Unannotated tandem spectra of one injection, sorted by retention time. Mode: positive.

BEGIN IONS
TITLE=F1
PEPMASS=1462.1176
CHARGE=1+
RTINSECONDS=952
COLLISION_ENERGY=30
184.073 2
265.252 4
267.268 1
288.875 2
293.286 3
308.295 2
325.273 4
339.289 28
378.276 9
575.542 3
590.559 2
605.421 3
605.550 100
606.555 8
END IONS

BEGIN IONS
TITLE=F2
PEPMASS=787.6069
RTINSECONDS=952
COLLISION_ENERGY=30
86.096 3
125.000 2
184.073 100
185.077 11
END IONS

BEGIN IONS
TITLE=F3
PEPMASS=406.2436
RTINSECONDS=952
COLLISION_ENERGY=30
85.018 90
87.987 84
135.161 95
359.177 100
END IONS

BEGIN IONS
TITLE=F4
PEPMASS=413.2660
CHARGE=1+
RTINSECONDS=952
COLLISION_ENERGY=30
108.499 44
128.601 46
301.143 52
304.643 43
413.269 100
END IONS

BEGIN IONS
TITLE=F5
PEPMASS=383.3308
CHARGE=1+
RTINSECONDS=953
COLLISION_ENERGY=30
87.822 26
203.191 22
317.031 24
383.330 100
END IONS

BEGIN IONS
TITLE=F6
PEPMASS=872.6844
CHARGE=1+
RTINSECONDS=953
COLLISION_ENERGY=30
125.000 1
184.073 100
185.077 2
814.633 8
815.629 1
END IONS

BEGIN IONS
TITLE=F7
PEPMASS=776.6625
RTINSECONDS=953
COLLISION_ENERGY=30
86.096 3
125.000 2
184.073 100
185.076 7
186.078 4
END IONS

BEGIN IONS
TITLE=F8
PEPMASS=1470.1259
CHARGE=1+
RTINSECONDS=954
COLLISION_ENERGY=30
177.185 5
325.274 13
339.289 56
363.288 100
363.340 8
364.289 7
378.278 15
392.293 21
669.518 5
1423.778 6
END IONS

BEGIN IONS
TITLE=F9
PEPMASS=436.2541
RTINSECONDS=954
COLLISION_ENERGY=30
112.904 33
149.023 100
400.399 33
END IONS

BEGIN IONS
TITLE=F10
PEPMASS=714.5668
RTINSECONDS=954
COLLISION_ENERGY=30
309.897 96
485.738 100
560.469 90
644.572 92
END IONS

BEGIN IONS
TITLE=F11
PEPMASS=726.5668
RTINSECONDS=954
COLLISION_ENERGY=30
116.378 87
117.775 85
226.189 100
END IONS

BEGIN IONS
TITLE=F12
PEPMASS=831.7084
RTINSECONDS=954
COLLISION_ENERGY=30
184.073 100
185.077 5
419.836 4
622.544 4
END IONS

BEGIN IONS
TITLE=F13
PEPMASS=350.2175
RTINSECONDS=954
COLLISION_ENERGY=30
63.836 87
89.396 98
172.167 100
283.705 97
END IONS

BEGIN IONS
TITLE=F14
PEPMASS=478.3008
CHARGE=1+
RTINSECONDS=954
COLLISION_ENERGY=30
73.726 34
88.112 100
103.108 35
116.714 35
146.233 36
160.630 34
267.049 32
303.554 39
END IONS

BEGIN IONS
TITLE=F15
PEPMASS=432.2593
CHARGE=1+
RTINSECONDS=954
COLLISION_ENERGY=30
74.030 73
88.112 100
103.865 70
113.030 73
133.130 67
220.968 71
402.684 69
420.280 68
END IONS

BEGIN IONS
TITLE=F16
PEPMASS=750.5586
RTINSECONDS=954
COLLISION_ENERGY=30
88.112 100
433.361 25
608.564 61
609.559 61
END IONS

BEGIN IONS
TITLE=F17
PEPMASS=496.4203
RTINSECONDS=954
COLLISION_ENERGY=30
89.060 94
133.086 100
139.945 51
154.097 66
283.175 75
END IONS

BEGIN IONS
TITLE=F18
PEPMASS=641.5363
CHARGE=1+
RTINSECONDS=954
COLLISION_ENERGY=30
83.795 90
184.609 82
250.350 100
294.503 91
334.628 94
369.819 89
523.203 85
END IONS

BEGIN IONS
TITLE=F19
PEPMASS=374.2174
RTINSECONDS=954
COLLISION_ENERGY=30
52.916 97
69.177 84
71.958 100
198.279 92
225.751 86
END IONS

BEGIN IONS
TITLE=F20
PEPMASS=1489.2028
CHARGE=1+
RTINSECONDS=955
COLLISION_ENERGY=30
184.073 100
403.904 1
773.660 2
END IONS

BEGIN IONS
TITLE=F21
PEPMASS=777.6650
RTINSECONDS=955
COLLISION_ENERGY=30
86.096 3
125.000 2
184.073 100
185.077 21
186.078 9
187.081 2
END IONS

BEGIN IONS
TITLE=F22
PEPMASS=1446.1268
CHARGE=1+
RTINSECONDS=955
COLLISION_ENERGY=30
166.969 56
184.074 92
380.733 63
589.557 67
590.558 100
640.897 60
END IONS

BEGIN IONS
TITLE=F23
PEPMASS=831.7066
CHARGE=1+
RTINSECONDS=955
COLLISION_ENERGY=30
165.126 4
184.073 100
185.076 7
460.184 5
470.011 4
605.558 5
756.757 4
END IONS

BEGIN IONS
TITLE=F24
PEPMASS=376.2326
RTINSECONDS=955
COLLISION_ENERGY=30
53.745 84
56.668 78
57.342 82
83.262 100
100.843 86
136.436 90
161.846 94
END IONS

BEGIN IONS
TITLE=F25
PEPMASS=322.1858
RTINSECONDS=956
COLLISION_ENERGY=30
83.102 90
85.158 100
158.599 88
END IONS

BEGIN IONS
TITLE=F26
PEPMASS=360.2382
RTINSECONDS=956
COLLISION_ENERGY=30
53.418 85
229.302 100
END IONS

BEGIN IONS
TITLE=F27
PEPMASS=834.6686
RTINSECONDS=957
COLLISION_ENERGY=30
88.996 12
89.203 12
113.428 12
184.073 100
543.559 12
END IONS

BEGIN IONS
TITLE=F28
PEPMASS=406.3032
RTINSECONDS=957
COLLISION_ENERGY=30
61.929 50
91.869 54
397.297 100
406.301 81
END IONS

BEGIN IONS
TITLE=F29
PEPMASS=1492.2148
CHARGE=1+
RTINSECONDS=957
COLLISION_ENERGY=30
184.073 100
185.076 11
484.402 4
595.811 4
605.548 38
606.554 5
END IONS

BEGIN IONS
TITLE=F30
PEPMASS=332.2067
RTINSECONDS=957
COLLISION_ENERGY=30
51.520 100
53.121 89
79.630 94
107.754 75
317.639 83
END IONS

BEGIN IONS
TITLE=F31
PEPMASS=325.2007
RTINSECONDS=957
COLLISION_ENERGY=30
59.665 77
66.873 100
107.308 77
108.299 84
146.819 72
END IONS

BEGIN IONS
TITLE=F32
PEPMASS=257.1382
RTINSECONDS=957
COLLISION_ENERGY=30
107.146 100
150.142 94
END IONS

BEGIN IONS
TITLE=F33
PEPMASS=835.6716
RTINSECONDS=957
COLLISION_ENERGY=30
146.982 100
184.073 78
246.233 9
631.566 17
653.546 62
777.544 46
END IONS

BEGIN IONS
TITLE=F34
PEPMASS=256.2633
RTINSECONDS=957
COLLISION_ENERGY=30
51.068 21
59.359 21
61.302 20
70.848 22
87.685 22
256.262 100
END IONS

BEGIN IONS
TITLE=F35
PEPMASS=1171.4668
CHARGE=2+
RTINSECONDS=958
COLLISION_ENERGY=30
184.073 100
268.304 5
288.206 6
333.924 5
362.738 5
569.655 6
612.569 21
613.574 10
736.556 35
737.567 12
795.641 23
796.644 8
1547.865 6
1729.387 6
END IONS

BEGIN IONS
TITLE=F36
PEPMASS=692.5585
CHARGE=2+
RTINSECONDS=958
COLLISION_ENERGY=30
338.394 31
551.542 100
END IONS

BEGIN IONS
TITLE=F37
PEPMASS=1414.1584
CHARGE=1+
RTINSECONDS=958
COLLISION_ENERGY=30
612.572 85
736.563 100
795.640 54
874.548 27
END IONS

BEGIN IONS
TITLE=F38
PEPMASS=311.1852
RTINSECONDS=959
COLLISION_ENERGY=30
50.857 86
54.495 100
57.548 88
57.962 76
123.080 85
142.474 81
END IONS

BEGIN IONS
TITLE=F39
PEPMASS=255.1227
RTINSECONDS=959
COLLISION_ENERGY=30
85.409 100
95.560 84
108.583 83
197.391 96
END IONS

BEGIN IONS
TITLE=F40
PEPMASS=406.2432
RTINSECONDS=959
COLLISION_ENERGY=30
88.366 67
202.684 56
397.301 100
END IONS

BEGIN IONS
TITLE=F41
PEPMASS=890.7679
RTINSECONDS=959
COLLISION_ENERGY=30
107.087 4
121.101 4
184.073 100
222.972 3
278.060 3
290.763 3
339.906 4
474.313 3
547.279 5
549.537 4
606.359 25
607.360 6
END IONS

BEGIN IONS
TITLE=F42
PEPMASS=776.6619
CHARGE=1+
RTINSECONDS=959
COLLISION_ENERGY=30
86.096 3
125.000 2
184.073 100
185.076 26
186.077 15
187.080 2
END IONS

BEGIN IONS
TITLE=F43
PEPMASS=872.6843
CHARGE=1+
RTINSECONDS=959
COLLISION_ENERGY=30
146.971 2
184.052 6
184.073 100
234.811 3
481.738 2
814.628 11
END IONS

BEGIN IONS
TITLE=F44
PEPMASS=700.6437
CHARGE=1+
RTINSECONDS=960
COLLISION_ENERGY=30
248.837 89
310.910 93
339.327 100
556.542 97
END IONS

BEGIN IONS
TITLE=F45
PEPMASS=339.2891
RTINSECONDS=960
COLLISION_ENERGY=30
83.085 68
248.117 79
290.979 82
312.783 81
339.294 100
END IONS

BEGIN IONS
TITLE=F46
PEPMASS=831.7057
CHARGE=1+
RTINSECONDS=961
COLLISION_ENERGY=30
147.007 4
184.073 100
185.076 6
186.078 4
241.098 4
250.253 7
544.724 4
598.902 4
633.827 4
END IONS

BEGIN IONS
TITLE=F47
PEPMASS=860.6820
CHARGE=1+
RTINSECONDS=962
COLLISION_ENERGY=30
103.476 9
114.802 8
184.073 100
496.565 10
END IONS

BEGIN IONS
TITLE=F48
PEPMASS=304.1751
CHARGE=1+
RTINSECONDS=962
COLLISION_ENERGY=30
50.007 100
50.010 97
70.184 84
84.015 95
END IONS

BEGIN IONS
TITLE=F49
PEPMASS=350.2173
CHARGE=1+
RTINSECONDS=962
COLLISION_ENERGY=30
51.364 97
55.852 81
61.172 91
106.111 97
106.224 100
130.338 79
137.434 88
209.744 97
END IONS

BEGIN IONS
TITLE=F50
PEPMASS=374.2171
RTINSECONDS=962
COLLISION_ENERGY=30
59.060 60
88.112 100
97.020 58
192.109 52
213.771 68
277.747 58
361.445 64
END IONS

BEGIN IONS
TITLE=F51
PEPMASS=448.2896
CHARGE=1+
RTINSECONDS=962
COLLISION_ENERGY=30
59.060 37
88.112 100
138.136 34
156.912 34
180.976 29
END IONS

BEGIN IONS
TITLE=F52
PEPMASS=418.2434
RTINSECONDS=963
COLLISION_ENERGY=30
62.662 91
97.674 83
157.687 84
403.368 100
END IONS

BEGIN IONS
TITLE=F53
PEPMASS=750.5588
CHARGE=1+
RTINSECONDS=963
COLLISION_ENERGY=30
88.112 100
130.059 5
184.074 8
234.120 4
391.446 4
END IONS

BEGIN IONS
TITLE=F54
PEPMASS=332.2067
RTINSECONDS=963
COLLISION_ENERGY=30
106.388 92
125.518 97
137.939 100
141.119 90
END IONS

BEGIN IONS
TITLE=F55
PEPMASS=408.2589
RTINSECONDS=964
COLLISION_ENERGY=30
109.985 82
162.156 74
195.124 100
198.030 91
END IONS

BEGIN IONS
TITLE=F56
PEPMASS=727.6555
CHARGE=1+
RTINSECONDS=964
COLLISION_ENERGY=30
77.245 63
103.316 62
105.725 55
137.186 66
337.277 100
367.909 58
573.461 65
END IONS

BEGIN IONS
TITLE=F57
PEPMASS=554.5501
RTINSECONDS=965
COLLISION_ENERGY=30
134.295 100
138.252 94
192.133 98
218.433 95
END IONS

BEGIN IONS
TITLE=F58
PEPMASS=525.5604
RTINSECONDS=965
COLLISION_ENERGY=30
59.061 30
89.060 100
97.101 64
111.116 70
123.116 32
133.086 99
257.794 28
450.382 31
END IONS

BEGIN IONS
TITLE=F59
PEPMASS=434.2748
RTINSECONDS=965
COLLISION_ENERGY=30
69.070 54
83.086 40
85.100 34
97.101 100
111.117 39
203.041 31
258.881 26
END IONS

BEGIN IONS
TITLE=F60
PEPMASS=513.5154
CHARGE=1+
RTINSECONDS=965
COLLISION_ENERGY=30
60.668 100
62.306 94
END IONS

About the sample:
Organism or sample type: Caenorhabditis elegans
Mass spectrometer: Thermo Orbitrap ID-X Tribrid
Genotype: wild type
Medium: NGM plates with OP50, 51 mM NaCl
Material: whole worms (day 1 adults)
Time: day 1 adult
Method: positive mode lipidomics, C18
This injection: sample source: C.Elegans tissue
Dataset: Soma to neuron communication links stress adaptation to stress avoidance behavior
